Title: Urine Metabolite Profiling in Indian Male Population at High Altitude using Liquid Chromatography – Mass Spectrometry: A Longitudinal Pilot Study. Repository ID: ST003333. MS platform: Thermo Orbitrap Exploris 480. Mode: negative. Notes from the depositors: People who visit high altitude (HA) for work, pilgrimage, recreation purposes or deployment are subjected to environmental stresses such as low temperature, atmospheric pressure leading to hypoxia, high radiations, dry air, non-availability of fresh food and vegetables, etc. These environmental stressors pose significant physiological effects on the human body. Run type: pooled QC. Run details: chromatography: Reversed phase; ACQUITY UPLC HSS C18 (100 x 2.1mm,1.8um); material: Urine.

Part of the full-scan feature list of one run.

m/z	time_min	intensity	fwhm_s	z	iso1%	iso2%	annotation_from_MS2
596.172	2.15	1.1e8	6	1	26	6
326.087	2.17	7.1e8	14	1	15	2	Acetaminophen glucuronide, C14H17NO8 [M-H]-
980.276	2.17	3.7e7	8	1	57	20
175.024	2.19	2.5e7	7	-	-	-
191.056	2.20	5.6e7	15	1	8	1	C7H11O6-
117.056	2.22	7.7e7	5	1	8	-	C5H9O3-
508.130	2.24	1.9e8	7	1	22	4
181.036	2.25	1.8e8	7	1	6	1	C6H5N4O3-
363.079	2.25	4.1e7	5	1	13	-	C12H11N8O6-
117.056	2.27	9.0e7	9	1	7	1	C5H9O3-
220.975	2.32	7.4e7	6	1	7	5	C6H5O7S-
365.134	2.43	4.8e7	13	-	-	-
218.996	2.45	8.1e8	9	1	8	5	C7H7O6S-
585.138	2.45	6.1e7	8	1	29	6
220.064	2.45	4.5e7	10	1	10	6	C8H14NO4S-
191.001	2.51	2.8e7	8	1	5	4	C6H7O5S-
263.022	2.53	2.8e7	7	1	9	4	C9H11O7S-
165.041	2.54	5.6e7	4	1	8	-	C6H5N4O2-
249.007	2.56	5.8e7	8	1	8	5	C8H9O7S-
283.068	2.58	4.8e7	7	1	11	3
234.991	2.59	2.4e7	10	1	8	5	C7H7O7S-
197.067	2.67	3.7e7	8	1	9	1	C7H9N4O3-
381.012	2.71	6.1e7	20	-	-	-	C12H13O12S-
298.042	2.71	4.1e7	8	1	10	9	C9H16NO6S2-
131.035	2.72	4.9e7	11	1	6	1	C5H7O4-
148.973	2.72	2.2e7	12	1	2	-
131.035	2.80	4.8e7	8	-	-	-	C5H7O4-
264.054	2.80	2.4e7	10	1	12	5	C9H14NO6S-
301.056	2.84	5.1e7	13	1	14	1	C12H13O9-
167.046	2.84	3.3e7	8	1	8	-
188.986	2.88	1.9e8	6	1	6	4	C6H5O5S-
165.041	2.90	1.1e8	7	1	7	-	C6H5N4O2-
209.056	2.90	4.8e7	10	1	9	1	C9H9N2O4-
168.030	2.92	1.0e8	11	1	8	1	N-(2-furoyl)glycine, C7H7NO4 [M-H]-
218.996	2.97	3.2e8	7	1	8	4	C7H7O6S-
117.056	2.97	2.7e7	8	-	-	-	C5H9O3-
161.081	2.98	2.3e7	10	1	9	-	C7H13O4-
246.007	3.05	4.6e8	7	1	9	5	C8H8NO6S-
296.099	3.05	2.5e7	8	1	13	-
220.975	3.11	3.6e7	5	1	6	5	C6H5O7S-
359.054	3.13	5.2e7	7	1	16	4	C13H15N2O8S-
204.981	3.14	9.5e8	13	1	7	4	C6H5O6S-
215.103	3.14	2.1e7	8	1	10	-	C9H15N2O4-
182.028	3.16	2.7e7	4	-	-	-	C8H8NO2S-
182.028	3.23	8.1e7	8	1	9	4	C8H8NO2S-
269.059	3.24	6.4e7	8	1	10	4	C11H13N2O4S-
327.094	3.24	2.4e7	9	1	13	-	C12H15N4O7-
246.991	3.26	2.7e7	10	1	10	6
117.056	3.29	2.2e7	12	-	-	-	C5H9O3-
158.082	3.37	2.8e7	6	1	9	-
315.071	3.39	3.2e7	11	1	15	1	C13H15O9-
206.996	3.42	2.6e8	8	1	7	1	C6H7O6S-
232.975	3.44	7.9e7	40	1	7	4	C7H5O7S-
227.997	3.45	3.5e8	8	1	8	4	C8H6NO5S-
225.087	3.50	4.2e7	10	1	13	2
203.001	3.57	2.6e7	5	1	12	5	C7H7O5S-
230.012	3.62	2.3e9	16	1	9	4	C8H8NO5S-
461.032	3.62	1.3e8	11	1	18	9	C16H17N2O10S2-
150.056	3.62	6.2e7	17	1	9	-	C8H8NO2-
309.969	3.62	5.0e7	13	1	9	12	C8H8NO8S2-
692.051	3.62	4.1e7	10	1	28	10
233.012	3.62	3.4e7	14	1	8	-
253.082	3.63	2.5e7	8	1	11	-
746.127	3.65	5.8e7	6	1	33	7
274.002	3.68	8.1e7	8	1	9	-
692.178	3.73	3.7e7	6	1	35	6
218.103	3.75	6.4e7	6	1	11	-	C9H17NO5 [M-H]-
365.017	3.75	3.0e7	8	1	17	-
279.098	3.77	8.9e7	7	1	14	-
510.117	3.77	4.6e7	6	1	18	3
194.045	3.87	2.7e8	6	1	14	1	4-Hydroxyhippuric acid, C9H9NO4 [M-H]-
100.004	3.87	6.3e7	7	1	3	-	C3H2NO3-
218.996	3.88	2.9e8	8	1	8	5	C7H7O6S-
551.150	3.88	3.5e7	5	1	31	8
587.117	3.88	2.7e7	5	1	24	5
190.982	3.88	2.3e7	8	-	-	-
356.098	3.90	1.7e8	6	1	15	2	C15H18NO9-
713.203	3.90	2.6e7	4	1	32	8
188.986	3.95	5.4e8	20	1	6	4	C6H5O5S-
285.145	3.96	4.0e7	6	1	11	-	C13H21N2O5-
303.071	3.98	1.2e8	7	1	12	2	C12H15O9-
373.113	3.98	7.7e7	4	1	15	3	C16H21O10-
178.050	4.00	3.2e7	22	-	-	-
216.981	4.01	1.5e8	18	1	7	4
204.981	4.05	7.8e7	9	1	7	5	C6H5O6S-
349.016	4.05	3.9e7	5	1	12	10	C11H13N2O7S2-
357.082	4.07	2.3e8	7	1	17	3
715.171	4.07	3.0e7	5	1	30	9	C30H35O20-
299.034	4.08	2.7e7	4	1	11	-
158.082	4.12	3.4e7	5	1	8	-	C7H12NO3-
187.061	4.12	2.2e7	10	-	-	-
189.076	4.13	7.2e7	5	1	9	-
335.043	4.13	2.2e7	5	1	15	-	C12H15O9S-
310.115	4.15	8.3e7	4	1	13	-
371.097	4.17	3.7e7	5	1	18	3
274.038	4.17	3.2e7	5	1	10	3	C10H12NO6S-
249.007	4.18	1.5e8	5	1	9	4	C8H9O7S-
261.007	4.18	6.0e7	8	1	10	5
238.968	4.18	5.3e7	5	1	6	10	C6H7O6S2-
156.066	4.18	4.6e7	6	1	8	-	C7H10NO3-
382.099	4.20	1.5e8	4	1	15	-	S-N6-succinyladenosine, C14H17N5O8 [M-H]-
145.050	4.20	8.9e7	7	1	6	-	C6H9O4-
231.087	4.20	2.6e7	6	1	11	-
307.048	4.22	4.7e7	5	1	10	4	C11H15O8S-
194.045	4.23	3.6e8	6	1	10	1	C9H8NO4-
389.098	4.23	2.2e8	5	1	18	2	C18H17N2O8-
233.012	4.23	2.0e8	5	1	9	4	C8H9O6S-
375.129	4.23	6.0e7	4	1	18	2	C16H23O10-
150.056	4.23	4.0e7	6	1	9	-	C8H8NO2-
277.038	4.25	5.7e7	5	1	11	3	C10H13O7S-
253.119	4.25	4.3e7	4	1	12	-	C12H17N2O4-
217.108	4.25	2.2e7	8	1	12	-
279.098	4.27	2.6e7	5	1	15	-
277.002	4.28	5.2e7	7	1	10	4	C9H9O8S-
335.043	4.28	2.5e7	5	1	14	-	C12H15O9S-
302.135	4.30	4.2e7	8	1	14	-	C12H20N3O6-
327.071	4.30	3.0e7	5	1	15	5
211.061	4.32	4.3e7	5	1	10	-
181.991	4.32	2.7e7	5	1	6	-
262.986	4.33	2.3e8	6	1	8	4	C8H7O8S-
195.052	4.33	1.6e8	5	1	8	-
227.997	4.33	1.3e8	5	1	8	4	C8H6NO5S-
456.082	4.33	4.8e7	4	1	17	7
158.082	4.33	3.1e7	4	1	9	-
539.125	4.33	2.7e7	4	1	23	-
424.056	4.33	2.2e7	4	-	-	-
260.023	4.35	5.8e8	5	1	10	5	C9H10NO6S-
343.066	4.35	1.0e8	6	1	17	3
443.050	4.35	2.4e7	4	-	-	-
278.070	4.37	3.5e8	5	1	10	4	C10H16NO6S-
307.103	4.37	5.3e7	6	1	14	3	C12H19O9-
187.061	4.37	3.0e7	10	1	7	-
246.991	4.38	4.0e8	12	1	10	5	vanillic acid sulfateacid lactone, C8H8O7S [M-H]-
324.072	4.38	1.3e8	4	1	17	-	C14H14NO8-
282.047	4.40	2.0e8	6	1	9	9	C9H16NO5S2-
232.975	4.42	8.0e7	7	1	8	1	C7H5O7S-
181.050	4.42	7.4e7	5	1	10	-
239.997	4.43	3.1e7	5	1	9	-
158.082	4.43	3.0e7	6	-	-	-
283.129	4.45	5.8e7	6	1	14	-	C13H19N2O5-
242.012	4.45	5.7e7	5	1	9	4	C9H8NO5S-
259.129	4.45	3.2e7	6	1	11	5
157.050	4.47	2.0e8	5	1	5	1	C7H9O4-
178.050	4.47	3.0e7	16	-	-	-
229.119	4.48	4.8e7	5	1	10	-	C10H17N2O4-
873.345	4.48	2.9e7	5	1	45	18
324.072	4.50	9.0e7	4	1	15	-	C14H14NO8-
370.077	4.50	4.2e7	5	1	19	-	C15H16NO10-
227.997	4.50	4.2e7	6	1	9	4
179.046	4.50	2.5e7	7	1	9	-
224.056	4.53	5.9e7	4	1	9	-	C10H10NO5-
172.991	4.57	1.7e9	14	1	7	4	C6H6O4S [M-H]-
339.064	4.57	2.1e7	5	1	18	-
261.007	4.59	7.0e8	6	1	10	5
561.138	4.59	2.6e8	4	1	23	4
473.122	4.59	1.4e8	5	1	21	4
242.012	4.59	4.4e7	5	-	-	-
143.071	4.59	3.1e7	6	1	8	-
523.021	4.59	3.0e7	6	1	19	7
187.061	4.59	3.0e7	5	1	16	-
299.124	4.60	3.3e8	5	1	15	1	C13H19N2O6-
274.038	4.60	9.3e7	7	1	11	4	C10H12NO6S-
181.050	4.60	5.8e7	6	1	10	-	C9H9O4-
531.127	4.60	2.7e7	4	-	-	-
121.029	4.60	2.3e7	4	-	-	-
230.996	4.62	2.3e8	5	1	8	4	C8H7O6S-
153.019	4.64	7.9e7	6	1	7	-
285.145	4.65	8.9e7	5	1	13	-	C13H21N2O5-
216.981	4.65	4.8e7	7	1	8	-
246.007	4.67	6.0e7	5	1	8	4	C8H8NO6S-
305.033	4.69	2.7e7	6	1	13	5
248.059	4.72	8.7e8	6	1	10	5	C9H14NO5S-
128.035	4.72	6.7e7	6	1	4	-	C5H6NO3-
231.991	4.72	5.5e7	5	1	7	4
162.023	4.72	4.5e7	6	1	4	4
422.057	4.72	3.7e7	6	1	17	8
119.017	4.72	2.2e7	4	-	-	-
270.007	4.74	3.4e7	5	1	10	-	C10H8NO6S-
247.027	4.75	2.8e7	7	1	11	7
258.043	4.75	2.1e7	7	1	11	5
175.061	4.77	2.4e8	5	1	7	1	2-Isopropylmalic acid, C7H12O5 [M-H]-
249.007	4.77	3.9e7	5	1	8	4
748.156	4.78	4.4e7	5	1	37	8
189.076	4.78	2.3e7	4	1	11	-
336.119	4.78	2.1e7	5	1	19	-
319.103	4.80	2.5e8	4	1	15	2	C13H19O9-
181.050	4.80	6.3e7	5	1	10	-
338.087	4.80	5.1e7	5	1	17	-	C15H16NO8-
137.061	4.80	3.5e7	5	1	8	-
454.091	4.80	2.2e7	5	1	21	-
230.012	4.82	1.3e8	4	1	9	5	C8H8NO5S-
230.996	4.82	6.0e7	6	1	10	-
269.066	4.82	3.3e7	5	1	16	-	Phenyl glucuronide, C12H14O7 [M-H]-
261.007	4.83	2.0e8	7	1	11	5
328.150	4.83	7.6e7	4	1	14	-	C14H22N3O6-
590.165	4.83	2.1e7	4	1	23	-
371.097	4.85	2.1e7	5	1	18	-
227.997	4.87	4.3e7	7	1	8	4	C8H6NO5S-
299.124	4.87	3.8e7	4	1	13	-	C13H19N2O6-
218.996	4.88	9.6e8	7	1	8	4	C7H7O6S-
285.145	4.88	8.8e7	4	1	15	-	C13H21N2O5-
144.045	4.88	3.3e7	7	-	-	-
326.087	4.88	2.7e7	5	-	-	-
188.035	4.90	8.8e7	5	1	10	-	C10H6NO3-
531.073	4.90	7.6e7	5	1	19	7
369.082	4.90	7.2e7	5	1	18	2
411.126	4.90	6.2e7	5	1	15	-
600.168	4.90	2.7e7	4	1	26	-
500.112	4.90	2.7e7	5	1	27	-
311.070	4.92	2.7e8	5	1	15	4
182.028	4.92	2.5e8	5	1	8	4	C8H8NO2S-
623.147	4.92	1.5e8	4	1	32	8
723.203	4.92	6.7e7	4	1	32	-
681.159	4.92	5.5e7	4	1	36	-
401.144	4.97	2.1e7	14	-	-	-
463.054	4.97	2.1e7	5	1	22	-
242.049	4.98	7.4e7	4	1	12	-
258.991	5.00	3.1e8	5	1	11	5	C9H7O7S-
252.087	5.00	3.1e7	6	1	10	-
249.007	5.00	3.1e7	5	1	9	-
178.050	5.02	4.8e9	7	1	10	1	C9H8NO3-
134.061	5.02	2.8e8	7	1	9	-	C8H8NO-
357.108	5.02	1.9e8	5	1	18	2	C18H17N2O6-
347.097	5.02	7.2e7	6	1	17	-	C14H19O10-
303.144	5.02	2.8e7	6	1	15	-
194.045	5.02	2.7e7	4	-	-	-
228.051	5.02	2.4e7	4	-	-	-
203.001	5.03	9.8e8	5	1	8	5	C7H7O5S-
375.128	5.03	8.4e7	6	1	20	-	C16H23O10-
172.991	5.03	6.7e7	7	-	-	-	C6H6O4S [M-H]-
308.077	5.05	6.3e7	5	1	18	-
248.095	5.05	3.6e7	5	-	-	-
333.118	5.07	1.3e8	5	1	16	-	C14H21O9-
301.128	5.07	4.3e7	4	1	15	-
264.984	5.07	2.1e7	5	-	-	-
305.033	5.08	2.4e8	6	1	12	4
188.092	5.08	5.3e7	3	1	9	-	C8H14NO4-
341.087	5.08	4.3e7	5	1	19	-	C15H17O9-
399.092	5.10	3.4e7	5	1	16	-
345.154	5.10	2.7e7	5	1	16	-
243.032	5.12	4.6e7	6	1	12	5
355.102	5.12	3.2e7	5	1	20	15
356.098	5.12	2.9e7	7	1	16	-
230.996	5.13	1.6e8	6	1	9	5	C8H7O6S-
379.033	5.13	1.5e8	6	1	14	4	C13H15O11S-
151.040	5.13	2.6e7	6	1	7	-
303.109	5.13	2.1e7	5	1	12	-
241.119	5.15	2.2e8	4	1	11	2	C11H17N2O4-
247.027	5.15	8.7e7	5	1	10	-	C9H11O6S-
454.128	5.15	6.7e7	4	1	25	-	C19H24N3O8S-
516.118	5.15	2.9e7	5	1	24	-
165.019	5.15	2.5e7	5	-	-	-
276.000	5.18	7.2e7	6	1	11	12	C9H10NO5S2-
425.010	5.18	4.6e7	5	1	18	-
233.012	5.18	4.0e7	5	-	-	-
689.121	5.18	2.2e7	4	-	-	-
212.002	5.20	2.2e9	13	1	9	5	C8H6NO4S-
261.007	5.20	2.3e8	5	1	11	3
330.028	5.20	1.3e8	5	1	13	5	C12H12NO8S-
616.108	5.20	6.0e7	4	-	-	-
635.207	5.22	4.3e7	4	-	-	-
371.097	5.22	3.3e7	5	1	16	-
263.103	5.23	2.9e9	6	1	14	1	C13H16N2O4 [M-H]-
527.213	5.23	1.1e9	5	1	27	5	C26H31N4O8-
476.112	5.23	6.5e8	7	1	24	4
145.062	5.23	1.4e8	5	1	5	-	C5H9N2O3-
260.023	5.23	5.3e7	5	1	10	-
287.022	5.23	4.3e7	7	1	13	-
623.207	5.25	2.2e7	5	1	30	-
415.123	5.27	3.8e7	4	1	15	-
569.143	5.28	2.8e7	5	-	-	-
159.066	5.30	2.2e8	5	1	8	-
305.033	5.30	4.2e7	4	-	-	-
300.017	5.30	2.7e7	5	1	16	-
377.144	5.30	2.2e7	6	1	20	-
261.087	5.33	5.4e7	4	1	14	-	C13H13N2O4-
257.102	5.33	2.1e7	4	1	17	-
303.017	5.35	2.6e8	5	1	13	4
223.060	5.35	2.6e7	5	1	10	-
341.087	5.35	2.4e7	5	1	19	-
203.092	5.37	2.2e7	4	1	8	-
241.119	5.38	5.1e8	5	1	12	-	C11H17N2O4-
454.128	5.38	8.8e7	5	1	17	3	C19H24N3O8S-
215.001	5.38	4.8e7	14	1	8	4
145.062	5.38	3.5e7	4	-	-	-
483.245	5.38	3.0e7	4	1	24	-
289.038	5.40	3.9e7	5	1	13	-	C11H13O7S-
357.118	5.42	3.2e7	5	1	19	-
500.133	5.43	2.6e7	5	1	19	-
242.996	5.47	5.9e7	6	1	12	4	C9H7O6S-
568.111	5.47	4.3e7	5	1	25	-
259.118	5.47	4.3e7	12	1	14	9
299.076	5.47	3.0e7	6	1	17	-
215.092	5.47	2.6e7	8	1	11	-
275.022	5.48	3.3e8	6	1	10	4	Dihydro-ferulic acid sulfate, C10H12O7S [M-H]-
355.102	5.48	1.6e8	6	1	18	2	C16H19O9-
711.212	5.48	4.1e7	4	1	27	-	C32H39O18-
175.024	5.48	2.7e7	5	-	-	-
258.991	5.50	2.7e8	5	1	10	5	C9H7O7S-
371.097	5.50	4.9e7	5	1	21	-
359.134	5.54	6.6e7	6	1	17	2	C16H23O9-
399.165	5.55	2.5e8	4	1	20	2
369.082	5.55	4.4e7	6	1	18	3
612.174	5.55	4.4e7	7	1	31	5
349.113	5.55	3.1e7	5	1	15	-
171.066	5.57	1.4e8	5	1	8	-
192.066	5.57	4.4e7	4	1	10	-	C10H10NO3-
673.179	5.57	3.6e7	5	1	32	-
201.113	5.59	6.1e7	5	1	10	-	C10H17O4-
289.002	5.59	4.8e7	5	1	11	5	C10H9O8S-
273.007	5.60	1.1e9	6	1	10	5	C10H9O7S-
193.050	5.60	5.3e7	6	1	11	-
443.191	5.60	2.2e7	5	1	33	-
245.012	5.62	2.9e8	5	1	10	6	C9H9O6S-
250.071	5.62	1.1e8	5	1	12	-
238.108	5.62	2.3e7	5	-	-	-
371.097	5.64	5.4e7	5	1	17	-
385.113	5.64	3.1e7	5	1	20	-	C17H21O10-
240.981	5.64	2.2e7	6	1	8	-
233.012	5.67	9.6e7	5	1	8	5	C8H9O6S-
172.097	5.67	3.5e7	4	1	9	-
357.118	5.67	2.2e7	6	1	19	-
241.119	5.69	2.7e7	5	1	14	-
377.144	5.70	1.5e8	6	1	16	3	C16H25O10-
581.153	5.70	4.4e7	5	1	28	-
295.129	5.72	4.8e7	5	1	16	-	C14H19N2O5-
499.138	5.72	2.5e7	4	1	28	-
302.114	5.74	1.2e8	5	1	17	-	C15H16N3O4-
403.160	5.74	8.0e7	7	1	21	3	C18H27O10-
506.122	5.74	4.5e7	4	1	23	5
401.180	5.74	3.5e7	6	1	21	-
171.066	5.74	3.3e7	5	-	-	-
217.107	5.74	2.7e7	5	1	16	-
607.169	5.74	2.1e7	8	1	33	-
203.001	5.75	9.9e8	11	1	8	5	C7H7O5S-
259.118	5.75	5.0e7	5	1	11	-	C12H19O6-
208.061	5.77	1.2e8	4	1	10	-
417.139	5.77	2.5e7	7	1	19	-
399.092	5.79	2.4e7	5	-	-	-
359.134	5.80	9.3e7	5	1	18	2	C16H23O9-
575.142	5.80	3.5e7	6	1	28	-
151.040	5.80	2.7e7	6	1	9	-
243.134	5.82	1.7e8	5	1	13	-
371.134	5.82	5.0e7	6	1	19	3	C17H23O9-
401.144	5.82	2.1e7	17	-	-	-
287.022	5.87	3.6e8	6	1	12	5	C11H11O7S-
153.019	5.87	9.5e7	11	1	6	-
242.996	5.87	3.3e7	6	1	12	-
192.066	5.87	2.4e7	5	1	10	-
371.097	5.89	4.4e7	7	1	20	3
182.082	5.89	2.8e7	5	1	10	-
201.113	5.91	3.9e8	5	1	0	1	C10H17O4-
202.116	5.91	4.6e7	5	1	5	-
341.123	5.91	3.7e7	5	1	18	-	C16H21O8-
251.012	5.91	2.3e7	5	1	11	-
259.118	5.92	8.0e7	5	1	15	-	C12H19O6-
257.048	5.92	3.8e7	5	1	14	-
443.191	5.92	2.8e7	5	1	23	-
335.134	5.92	2.1e7	7	1	15	-
263.022	5.94	1.7e8	5	1	10	4
264.087	5.94	1.6e8	5	1	14	-	C13H15NO5 [M-H]-
225.113	5.94	2.1e7	8	1	13	-
171.066	5.95	7.4e7	8	1	8	-
239.092	5.95	5.0e7	5	1	15	-
127.076	5.95	4.2e7	8	1	9	-
170.082	5.95	3.4e7	4	1	9	-
350.087	5.97	8.8e7	5	1	19	-	C16H16NO8-
445.207	5.97	2.4e7	6	1	29	-
215.092	5.99	8.8e7	5	1	12	-	C10H15O5-
199.097	5.99	5.8e7	6	1	11	-	C10H15O4-
193.035	5.99	3.6e7	6	1	6	-
336.072	6.00	8.4e7	5	1	17	-
673.151	6.00	3.3e7	4	1	29	-
375.128	6.00	2.6e7	6	1	16	-
345.154	6.02	7.8e7	5	1	17	-	C16H25O8-
501.196	6.02	4.5e7	5	1	25	-	C23H33O12-
259.027	6.02	3.6e7	6	1	10	-	C10H11O6S-
184.097	6.04	4.5e7	5	1	12	-
194.045	6.06	2.5e8	5	1	10	1	Salicyluric acid, C9H9NO4 [M-H]-
150.056	6.06	5.4e7	5	1	8	-	C8H8NO2-
361.113	6.09	6.4e7	6	1	19	-	C15H21O10-
371.097	6.09	5.5e7	10	1	18	-
238.108	6.09	3.1e7	6	1	14	-
349.149	6.09	2.3e7	5	1	18	-
283.081	6.12	2.1e8	5	1	13	-	P-cresol glucuronide, C13H16O7 [M-H]-
242.012	6.12	9.8e7	6	1	9	5	C9H8NO5S-
202.108	6.12	2.7e7	5	1	9	-
567.170	6.12	2.1e7	4	-	-	-
445.207	6.14	3.5e7	5	1	20	-	C21H33O10-
289.038	6.16	1.1e8	5	1	12	4	C11H13O7S-
357.118	6.16	3.8e7	7	1	16	-	C16H21O9-
416.137	6.16	3.3e7	5	1	27	-
405.175	6.16	2.6e7	6	1	24	-
165.055	6.16	2.2e7	5	1	10	-
359.134	6.17	1.3e8	5	1	18	3	C16H23O9-
271.027	6.17	5.6e7	4	1	11	4	C11H11O6S-
373.113	6.17	4.2e7	20	-	-	-
215.092	6.17	4.0e7	5	1	13	-
187.006	6.19	2.5e8	3	-	-	-	C7H7O4S-
217.107	6.19	1.1e8	5	1	11	-	C10H17O5-
